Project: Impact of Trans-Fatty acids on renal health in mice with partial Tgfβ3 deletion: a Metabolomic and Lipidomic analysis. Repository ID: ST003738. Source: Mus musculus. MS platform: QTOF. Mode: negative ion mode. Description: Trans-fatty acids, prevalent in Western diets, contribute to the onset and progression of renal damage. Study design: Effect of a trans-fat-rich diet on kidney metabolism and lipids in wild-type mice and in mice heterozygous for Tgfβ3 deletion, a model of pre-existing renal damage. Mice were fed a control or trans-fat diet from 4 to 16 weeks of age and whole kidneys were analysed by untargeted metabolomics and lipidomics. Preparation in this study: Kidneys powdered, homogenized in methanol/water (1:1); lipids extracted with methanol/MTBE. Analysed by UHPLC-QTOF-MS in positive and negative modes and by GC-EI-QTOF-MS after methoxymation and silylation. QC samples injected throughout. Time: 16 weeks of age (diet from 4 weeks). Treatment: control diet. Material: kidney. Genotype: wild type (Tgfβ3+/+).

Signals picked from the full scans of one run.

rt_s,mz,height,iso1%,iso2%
1105,734.593,9.9e2,-,-
1105,620.598,9.9e2,-,-
1105,117.932,9.8e2,-,-
1105,296.990,9.5e2,-,-
1105,754.657,9.2e2,-,-
1106,683.594,2.0e3,48,-
1106,656.575,1.9e3,45,37
1106,750.542,1.1e3,-,-
1106,748.539,1.1e3,-,-
1107,1027.128,1.1e3,-,-
1108,755.492,2.4e3,55,72
1108,180.900,1.2e3,-,-
1108,328.980,9.8e2,-,-
1108,180.917,9.4e2,-,-
1109,858.620,1.4e3,-,-
1114,459.003,2.2e3,-,-
1114,376.949,1.1e3,-,-
1115,381.232,9.8e2,-,-
1117,1095.932,1.1e3,-,-
1118,1052.691,1.0e3,-,-
1120,924.673,1.3e3,-,-
1120,1112.172,1.2e3,-,-
1121,682.591,2.6e3,-,-
1121,684.591,1.3e3,-,-
1121,760.606,1.3e3,-,-
1121,776.555,1.1e3,53,-
1121,789.621,8.9e2,-,-
1121,128.933,8.8e2,-,-
1122,709.610,2.9e3,51,-
1122,646.614,1.4e3,-,-
1122,534.019,1.3e3,-,-
1122,1029.123,8.9e2,-,-
1123,771.484,9.9e2,-,-
1123,775.557,8.9e2,-,-
1124,792.416,1.7e3,52,76
1124,812.473,1.0e3,-,-
1125,802.445,2.0e3,57,53
1125,847.648,1.1e3,-,-
1125,958.623,1.1e3,64,-
1125,86.954,1.0e3,-,-
1126,713.592,1.0e3,-,-
1127,994.652,1.7e3,-,-
1127,327.184,1.4e3,-,-
1128,1002.599,1.4e3,-,-
1128,608.038,1.1e3,-,-
1129,1030.933,1.2e3,-,-
1130,328.981,1.1e3,-,-
1131,1003.602,1.4e3,55,-
1131,797.654,1.1e3,-,-
1131,328.903,9.6e2,-,-
1132,668.618,1.4e3,-,-
1132,988.624,1.1e3,-,-
1132,233.861,9.8e2,-,-
1132,514.892,8.9e2,-,-
1133,188.948,9.3e2,-,-
1133,814.101,8.9e2,-,-
1134,993.649,2.4e3,-,-
1134,1061.636,1.1e3,70,-
1134,211.918,1.1e3,-,-
1135,137.900,8.9e2,-,-
1136,1098.188,1.0e3,-,-
1136,177.957,8.8e2,-,-
1140,760.607,1.8e3,64,-
1140,1110.175,1.6e3,-,-
1140,1051.942,8.9e2,-,-
1141,774.556,2.6e3,54,74
1141,762.585,1.2e3,-,-
1142,771.480,1.6e3,51,74
1142,859.523,1.3e3,-,-
1143,646.614,2.5e3,45,-
1144,877.700,2.7e3,60,-
1144,711.620,9.0e2,-,-
1145,176.909,9.5e2,-,-
1146,1097.195,1.1e3,-,-
1146,1113.169,1.1e3,-,-
1146,860.636,9.5e2,-,-
1147,779.547,1.4e3,70,-
1147,875.682,9.5e2,-,-
1147,850.558,8.9e2,-,-
1148,769.505,1.2e3,-,-
1148,180.914,1.0e3,-,-
1149,913.662,1.7e3,-,-
1149,765.624,1.1e3,-,-
1149,920.650,1.0e3,-,-
1150,779.543,1.4e3,-,-
1151,328.981,1.4e3,-,-
1151,208.983,9.5e2,-,-
1152,1117.140,1.5e3,-,-
1152,378.980,9.7e2,-,-
1152,97.946,9.1e2,-,-
1153,1102.142,1.7e3,-,-
1153,738.662,9.6e2,-,-
1154,847.679,2.3e3,-,-
1155,329.029,1.5e3,-,-
1155,914.667,1.1e3,-,-
1155,250.145,9.5e2,-,-
1157,1096.195,1.3e3,-,-
1158,444.020,9.0e2,-,-
1159,744.048,1.3e3,-,-
1160,1124.169,2.4e3,-,-
